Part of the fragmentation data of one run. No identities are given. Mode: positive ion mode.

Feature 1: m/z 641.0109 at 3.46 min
602.0310;100% / 490.4192;58% / 525.5858;53% / 315.1546;48% / 490.4965;48% / 542.0004;48% / 502.5742;47% / 120.0783;42% / 232.9339;41% / 242.8666;41% / 454.0675;41% / 540.0020;41% / 462.1680;39% / 534.1813;39% / 550.9014;39% / 561.0729;39% / 196.0298;38% / 592.8723;36% / 163.9480;35% / 354.9019;35% / 465.0915;35% / 492.0955;35%

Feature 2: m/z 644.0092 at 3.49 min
644.0090;100% / 641.0109;11% / 602.0259;10% / 622.0393;3% / 641.5090;3% / 642.5030;3% / 582.0043;3% / 393.9767;3% / 414.9591;2% / 455.9951;2% / 298.9972;2% / 603.9644;2% / 284.8862;2% / 605.6377;2% / 327.9973;2% / 583.8447;2% / 639.9666;2% / 314.8474;2% / 500.7580;2% / 595.5739;2% / 582.0609;2% / 397.9686;2%

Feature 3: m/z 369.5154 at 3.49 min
329.9523;100% / 359.9787;87% / 138.9827;84% / 254.9298;84% / 348.7310;84% / 345.8600;82% / 247.9347;80% / 298.2533;78% / 358.0135;78% / 213.1002;76% / 347.4271;76% / 348.6727;76% / 348.4066;73% / 207.0990;71% / 245.9415;71% / 357.3871;71% / 243.9344;69% / 299.0006;69% / 245.9895;64% / 331.1196;60% / 228.9736;58% / 275.1343;58%

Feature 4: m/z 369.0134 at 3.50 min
349.0154;100% / 229.9224;92% / 358.0040;78% / 348.7464;73% / 348.9928;64% / 333.9629;58% / 189.0539;57% / 339.0219;51% / 367.2152;51% / 312.8559;49% / 315.9943;47% / 338.9919;45% / 243.9305;43% / 257.2305;43% / 340.9540;43% / 359.0012;43% / 217.9902;42% / 267.9551;42% / 347.9975;41% / 280.2369;39% / 343.8953;39% / 314.9396;38%

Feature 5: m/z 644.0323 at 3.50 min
641.0034;100% / 602.0228;74% / 641.5189;26% / 582.0170;22% / 607.1579;21% / 285.9479;20% / 513.4622;20% / 622.0312;20% / 382.8694;19% / 518.0070;19% / 599.7443;19% / 448.7390;18% / 603.0190;18% / 98.0730;17% / 131.9552;17% / 495.1946;17% / 570.9711;17% / 268.9240;16% / 294.9580;16% / 619.9341;16% / 262.9628;15% / 305.8757;15%

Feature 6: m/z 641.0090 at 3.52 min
602.0176;100% / 641.0085;84% / 622.0198;31% / 562.0032;25% / 582.0186;22% / 603.0147;22% / 396.1087;21% / 195.0656;21% / 447.0746;21% / 472.8940;19% / 573.1318;19% / 545.5221;18% / 319.0427;18% / 358.4293;18% / 179.0072;17% / 268.9726;16% / 252.9350;16% / 415.9476;16% / 105.9818;15% / 190.9297;15% / 339.9693;15% / 484.8670;15%

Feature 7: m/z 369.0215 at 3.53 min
247.9311;100% / 313.9417;86% / 360.0082;84% / 328.9981;73% / 339.0012;73% / 340.2315;66% / 305.1550;65% / 349.9861;57% / 338.3605;54% / 353.8172;54% / 322.0530;51% / 218.9507;46% / 357.3417;46% / 229.9188;44% / 287.9876;42% / 205.9927;41% / 288.9837;41% / 176.9794;39% / 225.9994;39% / 349.0042;39% / 138.9861;38% / 254.9177;37%

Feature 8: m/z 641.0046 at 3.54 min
641.0019;100% / 602.0283;98% / 416.7452;25% / 582.0090;24% / 339.2324;23% / 331.2182;21% / 349.7503;21% / 603.0404;21% / 340.0995;20% / 546.6412;20% / 231.9145;19% / 414.9480;18% / 565.2982;18% / 113.0245;18% / 308.9388;18% / 556.2011;18% / 574.9154;18% / 584.9000;18% / 522.1443;17% / 590.0477;17% / 149.0576;16% / 214.8781;16%

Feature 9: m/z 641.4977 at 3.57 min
602.0251;100% / 277.7046;44% / 411.9490;38% / 425.0223;34% / 621.8060;32% / 247.9291;32% / 393.8661;31% / 430.9450;31% / 263.2148;30% / 471.2015;30% / 491.8109;29% / 460.9836;28% / 637.9785;28% / 543.4902;27% / 498.0146;26% / 501.9648;26% / 538.0090;26% / 622.0468;26% / 173.9677;24% / 592.8532;24% / 390.8747;23% / 582.0082;23%

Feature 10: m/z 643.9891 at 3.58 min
641.0013;100% / 603.0145;49% / 393.8456;31% / 397.9481;29% / 602.0239;28% / 642.3455;27% / 331.0394;24% / 622.0385;21% / 457.9611;20% / 641.4608;19% / 220.9678;18% / 276.9135;18% / 460.9751;18% / 562.0079;18% / 203.0913;17% / 487.2672;17% / 207.9517;16% / 468.8817;16% / 563.5900;16% / 438.4967;16% / 582.0189;16% / 599.9690;16%

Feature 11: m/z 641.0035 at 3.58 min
641.0109;100% / 602.0214;58% / 571.0759;43% / 314.9186;36% / 280.0037;34% / 455.9476;32% / 309.9524;31% / 538.5095;29% / 621.7953;29% / 393.0197;27% / 243.0823;26% / 456.0011;25% / 218.9173;24% / 333.9572;24% / 367.8630;24% / 361.1886;23% / 381.3563;23% / 181.9621;23% / 410.8756;22% / 435.9814;22% / 559.5269;22% / 296.2097;21%

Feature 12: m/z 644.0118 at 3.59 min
644.0101;100% / 641.0077;14% / 641.5034;11% / 602.0209;7% / 641.9836;4% / 455.5464;3% / 373.9771;3% / 465.1254;3% / 640.6754;3% / 191.1085;3% / 518.0240;3% / 640.6074;3% / 556.3742;2% / 362.8513;2% / 515.7864;2% / 196.9486;2% / 307.0435;2% / 622.0320;2% / 623.0479;2% / 86.0941;2% / 441.4924;2% / 166.0979;2%

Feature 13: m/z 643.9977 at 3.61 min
641.0020;100% / 641.4999;99% / 602.0179;58% / 582.0125;57% / 601.9582;44% / 254.9252;42% / 439.1126;42% / 522.0114;42% / 605.0317;42% / 622.0320;42% / 332.8932;34% / 375.9354;32% / 633.7452;32% / 461.9687;31% / 502.2107;31% / 577.0001;31% / 584.7073;31% / 198.9408;29% / 496.7689;29% / 611.7435;28% / 285.9934;27% / 541.0117;27%

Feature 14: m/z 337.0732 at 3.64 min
89.8646;100% / 256.0022;88% / 331.1905;84% / 233.0935;81% / 276.9764;70% / 331.2215;70% / 174.7948;65% / 276.0423;56% / 310.1716;56% / 95.0852;53% / 335.1777;51% / 183.0584;49% / 274.9147;47% / 319.1905;47% / 172.8647;44% / 287.1247;44% / 291.1988;44% / 210.8954;42% / 307.1710;40% / 313.2059;40% / 175.0272;37% / 199.0320;37%

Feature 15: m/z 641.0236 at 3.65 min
602.0175;100% / 536.2138;39% / 603.0380;35% / 562.0056;33% / 424.8073;32% / 572.8937;31% / 388.9322;29% / 498.4613;29% / 320.9972;28% / 493.0338;27% / 509.9931;27% / 579.0486;26% / 398.8593;25% / 525.8823;25% / 531.7792;24% / 469.4557;23% / 507.1479;23% / 246.0735;22% / 290.8764;22% / 339.9540;22% / 489.9232;22% / 268.9284;21%

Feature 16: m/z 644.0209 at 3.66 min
644.0133;100% / 602.0228;14% / 641.0030;13% / 603.0306;5% / 434.9763;3% / 479.9885;3% / 421.1434;3% / 466.2147;3% / 641.5063;3% / 338.3426;3% / 636.6115;3% / 355.0076;3% / 571.2981;3% / 582.0180;3% / 300.7870;2% / 391.0951;2% / 392.2715;2% / 603.7053;2% / 622.0482;2% / 358.9009;2% / 383.1633;2% / 408.9240;2%

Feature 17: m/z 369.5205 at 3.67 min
349.0067;100% / 338.9956;85% / 254.9236;57% / 246.9214;49% / 185.9495;47% / 321.0302;47% / 247.9292;44% / 179.9491;43% / 262.9362;43% / 338.0056;43% / 358.2368;42% / 166.9569;41% / 359.0149;40% / 363.2438;40% / 268.0344;39% / 304.9601;39% / 348.0041;38% / 349.7209;38% / 143.9960;36% / 271.9188;36% / 289.9808;36% / 225.9325;34%

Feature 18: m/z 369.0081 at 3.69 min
349.0046;100% / 358.0008;48% / 275.1531;40% / 175.1556;39% / 360.0049;36% / 331.9488;33% / 247.9339;32% / 358.0617;31% / 351.7196;30% / 338.4125;27% / 315.8937;27% / 245.9337;26% / 123.0443;25% / 279.9152;25% / 317.9480;25% / 341.1952;25% / 145.0437;24% / 246.9199;24% / 275.9691;24% / 289.7288;24% / 150.0618;23% / 311.1730;23%

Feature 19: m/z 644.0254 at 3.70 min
641.0073;100% / 602.0244;53% / 622.0381;38% / 274.9868;21% / 518.0027;21% / 603.0250;20% / 414.4795;18% / 480.4561;17% / 600.8329;17% / 532.9096;17% / 469.3538;16% / 521.9393;16% / 290.9275;16% / 430.0454;15% / 641.5280;15% / 560.0873;15% / 117.9989;14% / 204.9744;14% / 361.9191;14% / 383.1699;14% / 572.2342;14% / 226.9484;13%

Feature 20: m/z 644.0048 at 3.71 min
644.0104;100% / 641.0004;18% / 641.4990;9% / 582.0187;6% / 463.4582;5% / 602.0198;4% / 521.1003;4% / 434.0408;4% / 312.9170;4% / 492.1006;4% / 588.3560;4% / 640.9445;4% / 209.9784;3% / 140.0653;3% / 302.9430;3% / 642.4962;3% / 224.9459;3% / 232.9425;3% / 518.8054;3% / 434.8404;3% / 520.9276;3% / 245.9394;3%

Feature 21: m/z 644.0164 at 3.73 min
644.0087;100% / 641.0007;14% / 602.0256;11% / 641.5075;7% / 642.0213;7% / 619.9371;5% / 328.1050;5% / 622.0292;5% / 415.5009;4% / 366.1996;4% / 318.3610;4% / 600.3913;4% / 409.1849;4% / 235.1021;4% / 640.3968;4% / 320.9270;4% / 204.0674;3% / 467.4549;3% / 227.0313;3% / 339.9902;3% / 563.9091;3% / 603.0331;3%

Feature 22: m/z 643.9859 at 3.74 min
641.0045;100% / 641.5015;24% / 538.0117;19% / 641.2244;18% / 497.2061;17% / 542.0071;17% / 634.8604;16% / 415.1552;16% / 490.0365;16% / 602.0219;15% / 622.0189;15% / 144.9894;15% / 542.0966;14% / 480.5052;14% / 590.0421;14% / 155.0274;13% / 206.9238;13% / 253.0553;13% / 601.0804;13% / 639.9045;13% / 573.0080;12% / 613.8682;12%

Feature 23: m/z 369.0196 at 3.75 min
348.9988;100% / 339.0017;67% / 350.0042;67% / 247.9315;63% / 349.0292;60% / 291.9402;57% / 358.0298;57% / 360.0102;55% / 344.1636;44% / 351.1991;44% / 243.9279;43% / 329.0071;41% / 337.9594;38% / 175.1347;37% / 316.0780;37% / 354.0445;37% / 271.9321;36% / 338.0081;36% / 323.3783;35% / 331.2274;35% / 275.1730;34% / 329.2049;34%

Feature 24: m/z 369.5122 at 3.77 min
340.0111;100% / 147.1193;88% / 339.2307;86% / 327.7195;80% / 247.9399;76% / 236.1980;75% / 352.9073;75% / 243.9450;73% / 297.9774;71% / 285.9476;69% / 229.9271;65% / 110.0703;61% / 287.9521;61% / 360.0122;61% / 207.9548;59% / 211.0234;57% / 338.6801;57% / 161.1294;55% / 168.0107;55% / 251.9275;53% / 252.9281;53% / 328.9517;53%

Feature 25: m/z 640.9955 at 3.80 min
602.0140;100% / 450.1407;41% / 582.0339;40% / 617.9713;39% / 472.1960;37% / 407.1572;34% / 414.9294;34% / 579.3597;34% / 633.8079;34% / 332.2123;33% / 469.8897;32% / 558.8258;32% / 457.9836;31% / 255.0211;29% / 583.8870;28% / 486.9289;27% / 542.0152;27% / 552.1255;27% / 599.1537;27% / 201.1271;26% / 574.9672;26% / 577.5049;26%

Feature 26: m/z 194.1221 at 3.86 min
135.0427;100% / 161.0644;35% / 172.9506;35% / 151.9742;33% / 151.1442;29% / 162.0656;26% / 161.0134;23% / 116.9634;20%

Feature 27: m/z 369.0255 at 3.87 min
338.7281;100% / 351.9644;58% / 275.1534;54% / 309.9536;53% / 339.0052;49% / 312.7711;47% / 278.9931;44% / 355.1220;44% / 360.0061;44% / 259.9395;38% / 311.1880;37% / 304.0060;36% / 161.1317;35% / 167.0231;35% / 205.2034;35% / 283.0897;35% / 258.1455;33% / 321.0811;33% / 247.9336;32% / 354.9324;32% / 161.0151;31% / 248.9328;31%

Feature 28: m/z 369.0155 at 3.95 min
349.0024;100% / 318.9958;86% / 353.7060;63% / 247.9339;58% / 338.9960;53% / 257.9805;52% / 257.7508;49% / 286.0104;48% / 185.9465;47% / 262.0079;46% / 205.9635;44% / 180.1419;43% / 251.0741;43% / 348.0097;41% / 232.9079;39% / 329.9682;39% / 172.0769;38% / 243.9324;38% / 300.9513;38% / 348.7418;38% / 354.2306;38% / 159.0072;37%

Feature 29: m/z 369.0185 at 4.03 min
247.9302;100% / 349.0088;73% / 313.9449;52% / 243.9368;48% / 328.9972;46% / 354.9467;40% / 334.0541;36% / 339.7402;36% / 297.7029;34% / 348.4175;33% / 244.9899;31% / 298.7102;31% / 357.0326;31% / 324.9335;30% / 147.9547;29% / 161.1299;28% / 312.9037;28% / 328.6961;28% / 278.2547;27% / 291.9889;27% / 269.9344;26% / 329.2052;26%

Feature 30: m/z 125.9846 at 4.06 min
84.9585;100% / 102.9728;12% / 112.9677;6% / 99.9308;5%

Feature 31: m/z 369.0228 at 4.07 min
348.0162;100% / 348.6985;62% / 350.0112;51% / 332.9393;48% / 247.9434;43% / 360.0123;42% / 308.9651;39% / 353.4344;38% / 216.9880;35% / 298.6737;35% / 331.9522;33% / 348.7327;33% / 300.8908;32% / 338.0022;32% / 287.9450;31% / 167.9362;30% / 356.9905;30% / 131.0844;27% / 227.1021;27% / 228.9103;27% / 345.2615;27% / 244.9837;26%

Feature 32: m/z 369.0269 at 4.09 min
247.9304;100% / 339.2217;63% / 358.0167;63% / 307.9958;55% / 348.6678;52% / 349.0124;51% / 295.9870;48% / 330.1656;43% / 117.0918;41% / 288.9793;41% / 339.0107;40% / 357.0544;39% / 147.1147;37% / 351.7469;37% / 273.9299;36% / 297.9863;36% / 323.9753;36% / 336.9497;35% / 337.9543;35% / 348.0157;35% / 275.1253;33% / 347.0035;33%

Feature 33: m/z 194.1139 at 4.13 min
194.1159;100% / 135.0430;18% / 169.9910;11% / 173.9592;9% / 119.0138;8% / 183.0301;8% / 150.9681;7% / 136.0468;6% / 190.9928;6% / 116.0002;6% / 165.0079;6% / 170.9544;6% / 152.0805;5% / 134.0695;5%

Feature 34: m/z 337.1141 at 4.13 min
331.2147;100% / 285.9876;58% / 335.1474;53% / 216.9290;51% / 210.0804;49% / 128.0255;47% / 132.9232;47% / 299.0809;47% / 152.0239;44% / 201.0956;44% / 246.8727;44% / 148.0874;42% / 313.0527;42% / 150.9820;41% / 228.8024;41% / 212.8291;39% / 294.9623;39% / 312.1369;39% / 328.9136;39% / 218.9531;37% / 170.9975;36% / 273.0975;34%

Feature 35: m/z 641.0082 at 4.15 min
641.0123;100% / 582.0172;73% / 477.9446;64% / 602.0273;57% / 555.0062;55% / 481.4521;54% / 229.1516;47% / 476.5025;47% / 310.9126;45% / 477.9923;45% / 151.0695;43% / 507.0106;41% / 509.0643;39% / 622.0213;39% / 514.3466;38% / 551.7582;38% / 415.0496;36% / 579.0093;36% / 306.3400;35% / 345.1863;35% / 202.9597;34% / 328.8741;34%

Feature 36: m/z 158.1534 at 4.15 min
158.1566;100% / 125.0016;16% / 151.9767;11% / 74.9256;8% / 112.9795;8% / 115.9613;8% / 106.9904;7% / 146.9640;7% / 135.9598;5% / 149.9917;5%

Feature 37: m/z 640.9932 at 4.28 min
602.0300;100% / 601.9893;47% / 397.8703;44% / 608.0404;44% / 269.9489;41% / 411.7035;39% / 177.1217;38% / 627.4022;36% / 395.2400;33% / 465.4510;33% / 636.9827;33% / 129.1010;32% / 254.1468;32% / 340.8529;32% / 638.2615;32% / 205.9593;31% / 266.9016;31% / 572.3847;31% / 194.9612;28% / 239.9480;28% / 477.8505;28% / 590.8299;28%

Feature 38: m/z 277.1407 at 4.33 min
255.0037;100% / 236.1743;75% / 227.9870;57% / 230.9545;57% / 99.9768;48% / 234.9433;48% / 237.0291;48% / 84.9550;41% / 158.9238;41% / 169.9175;41% / 217.9809;41% / 268.8903;41% / 213.9237;39%

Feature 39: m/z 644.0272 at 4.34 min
641.5057;100% / 640.9944;56% / 622.9156;31% / 552.8835;25% / 583.0214;25% / 641.8224;24% / 564.7260;23% / 541.0091;22% / 507.0166;22% / 484.9433;21% / 573.1607;20% / 210.1191;19% / 532.0612;19% / 619.9961;19% / 573.3970;18% / 597.9517;18% / 221.1361;18% / 255.1135;18% / 498.9276;18% / 501.2584;18% / 516.9211;18% / 413.9806;17%

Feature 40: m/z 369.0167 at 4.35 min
247.9311;100% / 348.2793;70% / 243.9290;58% / 360.0055;58% / 307.7112;52% / 168.9578;50% / 311.9412;49% / 204.9742;46% / 267.1099;43% / 319.1989;41% / 172.0123;40% / 170.9693;37% / 335.9956;37% / 144.0041;35% / 186.9882;35% / 358.0131;35% / 337.9995;33% / 348.9697;33% / 100.9697;32% / 359.0152;32% / 348.0648;30% / 245.9070;29%

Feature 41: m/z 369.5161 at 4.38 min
339.0056;100% / 338.0035;49% / 275.1490;46% / 350.0042;41% / 249.1174;38% / 348.9999;37% / 328.9957;35% / 360.0357;35% / 338.9557;33% / 327.9924;32% / 350.2768;31% / 327.7829;30% / 179.0678;29% / 185.0809;29% / 280.1301;29% / 329.2413;29% / 169.0072;28% / 244.9883;28% / 307.9696;27% / 359.9804;26% / 172.9449;25% / 245.0261;25%

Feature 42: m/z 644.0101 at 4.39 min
644.0098;100% / 640.9916;22% / 602.0242;13% / 641.5045;10% / 95.1166;5% / 641.9651;5% / 352.9648;5% / 493.8737;5% / 255.3157;4% / 228.9775;4% / 314.0156;4% / 641.8394;4% / 555.7856;4% / 86.0984;3% / 288.9936;3% / 475.2292;3% / 508.9123;3% / 580.6621;3% / 488.9070;3% / 172.0931;3% / 332.9464;3% / 602.5663;3%

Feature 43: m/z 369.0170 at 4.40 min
338.9952;100% / 334.9289;76% / 275.1506;68% / 194.1133;64% / 251.1308;63% / 267.9509;61% / 243.9357;59% / 247.9308;59% / 357.2325;58% / 317.1414;54% / 348.9761;53% / 263.0758;51% / 293.1647;51% / 336.7082;49% / 191.9648;47% / 154.9833;46% / 173.1437;46% / 357.8569;46% / 329.7216;44% / 332.2331;44% / 350.0125;44% / 369.0122;44%

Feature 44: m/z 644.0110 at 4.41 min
644.0084;100% / 641.0001;17% / 602.0360;4% / 359.0106;2% / 456.9714;2% / 274.9691;2% / 389.1725;2% / 508.9709;2% / 599.9758;2% / 178.1135;2% / 553.8770;2% / 622.0195;2% / 133.9668;2% / 336.0637;2% / 337.1126;2% / 411.9608;2% / 554.0154;2% / 244.9264;2% / 257.0663;2% / 117.9984;2% / 358.2255;2% / 409.0223;2%

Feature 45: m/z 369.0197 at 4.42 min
307.9950;100% / 317.9938;100% / 360.0128;91% / 347.9956;80% / 294.9375;75% / 358.0057;75% / 289.9317;73% / 326.0512;69% / 229.9228;67% / 282.3202;65% / 348.9979;65% / 283.7433;64% / 303.0331;64% / 349.0685;62% / 338.9991;60% / 348.4314;60% / 348.7190;60% / 308.9777;58% / 331.6654;58% / 187.1568;56% / 328.2865;56% / 329.0650;56%

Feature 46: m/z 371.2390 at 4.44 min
349.0067;100% / 350.0137;84% / 348.0059;77% / 297.9919;60% / 358.0398;56% / 246.9220;55% / 371.2412;52% / 331.8902;46% / 309.9486;45% / 353.9576;45% / 339.7445;43% / 159.8736;41% / 229.9321;40% / 288.7114;40% / 351.0048;39% / 313.9570;38% / 347.0078;38% / 123.1175;34% / 240.0339;34% / 254.8650;34% / 118.9828;33% / 209.1880;33%

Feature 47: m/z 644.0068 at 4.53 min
644.0088;100% / 641.0096;13% / 602.0127;3% / 136.9207;3% / 547.5078;3% / 236.9752;3% / 594.5209;3% / 642.0029;2% / 596.8454;2% / 640.9600;2% / 145.0090;2% / 390.1320;2% / 584.9485;2% / 384.9871;2% / 580.8128;2% / 600.0419;2% / 571.9136;2% / 125.0845;2% / 539.9923;2% / 562.9332;2% / 601.0220;2% / 155.0985;2%

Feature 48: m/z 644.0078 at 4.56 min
644.0116;100% / 641.0032;13% / 602.0294;5% / 558.5008;4% / 622.0258;4% / 271.0007;4% / 611.1804;3% / 641.4998;3% / 272.9531;3% / 562.0067;3% / 620.2144;3% / 266.9770;3% / 291.9993;3% / 329.0044;3% / 594.1163;3% / 304.1498;3% / 363.0146;3% / 125.9927;2% / 136.0075;2% / 216.9878;2% / 297.9195;2% / 416.8966;2%

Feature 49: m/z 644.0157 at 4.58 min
644.0071;100% / 641.0089;25% / 535.2757;11% / 641.0884;9% / 286.0602;8% / 327.9686;8% / 622.0316;8% / 556.4731;7% / 349.7683;7% / 401.8953;7% / 453.0851;7% / 551.4932;7% / 618.9383;6% / 386.4144;6% / 488.4792;6% / 641.5106;6% / 151.9751;6% / 425.1273;6% / 618.7242;6% / 231.9950;6% / 457.9815;6% / 246.9202;5%

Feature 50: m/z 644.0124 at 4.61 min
644.0095;100% / 640.9937;17% / 602.0221;11% / 554.9907;5% / 428.3424;5% / 216.0983;5% / 622.0684;5% / 130.9905;4% / 177.0398;4% / 175.9483;4% / 641.3206;4% / 639.9079;4% / 274.0036;4% / 446.9780;4% / 205.9869;4% / 296.9447;4% / 516.0678;4% / 449.2603;4% / 514.0234;4% / 584.9487;3% / 102.0673;3% / 204.0845;3%

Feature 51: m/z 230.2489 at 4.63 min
230.2510;100% / 180.0171;10% / 219.0056;9% / 194.9780;8% / 103.0727;8% / 85.1022;8% / 210.0569;8% / 213.1188;7% / 99.1136;6% / 182.9929;6% / 207.0681;6% / 222.9613;5% / 225.0372;5% / 226.9725;5% / 213.2455;5% / 176.9914;5%

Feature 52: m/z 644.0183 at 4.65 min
602.0258;100% / 641.5125;66% / 641.0173;53% / 602.9972;36% / 151.9767;31% / 608.4673;31% / 334.9508;30% / 341.0350;29% / 641.0806;28% / 512.2958;27% / 522.0027;27% / 278.9653;26% / 501.1920;26% / 562.0063;26% / 571.3171;25% / 398.9129;24% / 545.2020;24% / 609.2578;24% / 239.0209;23% / 439.9783;22% / 579.9441;22% / 272.0234;21%

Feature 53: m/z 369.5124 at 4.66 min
349.0018;100% / 306.9983;62% / 187.1158;48% / 360.0001;45% / 246.9214;43% / 269.9455;43% / 317.9982;41% / 358.0172;40% / 253.9266;39% / 267.1684;35% / 288.6992;35% / 358.2437;35% / 342.7188;34% / 268.0802;33% / 283.8823;33% / 349.3987;32% / 228.9110;31% / 286.9854;31% / 243.9384;30% / 264.0122;30% / 327.0220;30% / 289.9805;29%

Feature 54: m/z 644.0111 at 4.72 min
644.0116;100% / 602.0333;15% / 469.0358;13% / 133.9754;12% / 286.9126;11% / 231.9861;10% / 640.9996;10% / 277.0401;10% / 531.0050;10% / 227.9228;9% / 291.0390;9% / 328.0161;8% / 383.0107;8% / 641.5045;8% / 431.2655;7% / 478.0244;7% / 525.0169;7% / 585.0042;7% / 588.9000;7% / 183.0293;7% / 496.9780;7% / 540.0828;7%

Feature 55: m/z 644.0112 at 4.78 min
644.0097;100% / 640.9937;14% / 582.0084;10% / 86.1010;8% / 269.1180;8% / 120.0796;7% / 221.1386;7% / 439.8092;7% / 434.9628;7% / 641.4857;7% / 533.1320;6% / 578.8716;6% / 292.9184;6% / 342.1860;6% / 535.6647;6% / 118.9211;5% / 469.0521;5% / 599.0727;5% / 327.1761;5% / 363.8880;5% / 208.9668;5% / 281.0203;5%

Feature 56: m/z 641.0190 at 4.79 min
602.0222;100% / 316.9979;82% / 639.2834;70% / 218.0538;66% / 316.8906;66% / 213.0818;58% / 600.9774;58% / 243.2147;56% / 329.2682;56% / 329.7379;56% / 476.6515;56% / 560.9650;56% / 577.7872;56% / 136.9162;54% / 489.8250;54% / 619.1085;54% / 582.8698;52% / 385.1334;50% / 217.8785;48% / 553.9958;48% / 592.9359;48% / 597.2817;48%

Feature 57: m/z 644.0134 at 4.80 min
644.0103;100% / 247.0052;9% / 641.5072;7% / 641.0003;6% / 382.3596;5% / 560.9382;5% / 622.4929;5% / 640.0195;5% / 632.5643;5% / 337.0141;4% / 448.2304;4% / 220.0275;4% / 313.9515;4% / 323.0624;4% / 324.8705;4% / 405.4956;4% / 430.0664;4% / 437.9760;4% / 636.0137;4% / 533.4150;4% / 133.0721;4% / 374.8196;4%

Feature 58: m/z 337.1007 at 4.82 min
331.2094;100% / 228.9245;58% / 194.9925;54% / 266.8947;54% / 312.9082;54% / 306.9245;52% / 322.1993;50% / 191.0088;48% / 295.2032;46% / 115.0363;44% / 238.8924;44% / 177.1232;42% / 184.9251;42% / 335.2164;42% / 262.1288;38% / 229.8621;35% / 158.9312;33% / 332.2191;33%

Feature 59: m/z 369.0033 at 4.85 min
358.0107;100% / 247.9320;94% / 130.0089;76% / 290.1906;69% / 348.9590;69% / 230.8620;61% / 317.9948;57% / 348.7514;54% / 265.9673;52% / 267.9209;52% / 351.2799;52% / 117.9539;50% / 175.0364;50% / 244.0651;48% / 261.0019;48% / 276.1710;48% / 326.0224;44% / 367.2579;44% / 210.9076;43% / 212.9131;43% / 237.1035;43% / 292.1227;43%

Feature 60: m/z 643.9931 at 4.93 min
393.1690;100% / 641.0266;93% / 434.2186;74% / 621.9990;70% / 252.0404;67% / 455.0181;67% / 434.7676;65% / 542.0040;65% / 579.4594;65% / 214.8427;63% / 227.0579;63% / 134.9873;60% / 240.9703;60% / 379.9998;60% / 360.7808;58% / 365.1176;58% / 452.2933;58% / 411.7969;56% / 239.1435;54% / 603.0959;54% / 466.8444;51% / 190.0481;49%

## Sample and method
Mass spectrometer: impact
Study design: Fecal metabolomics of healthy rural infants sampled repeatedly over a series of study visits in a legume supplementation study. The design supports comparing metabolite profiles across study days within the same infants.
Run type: blank
Method: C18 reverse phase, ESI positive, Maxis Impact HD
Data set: Malawi Legume Study
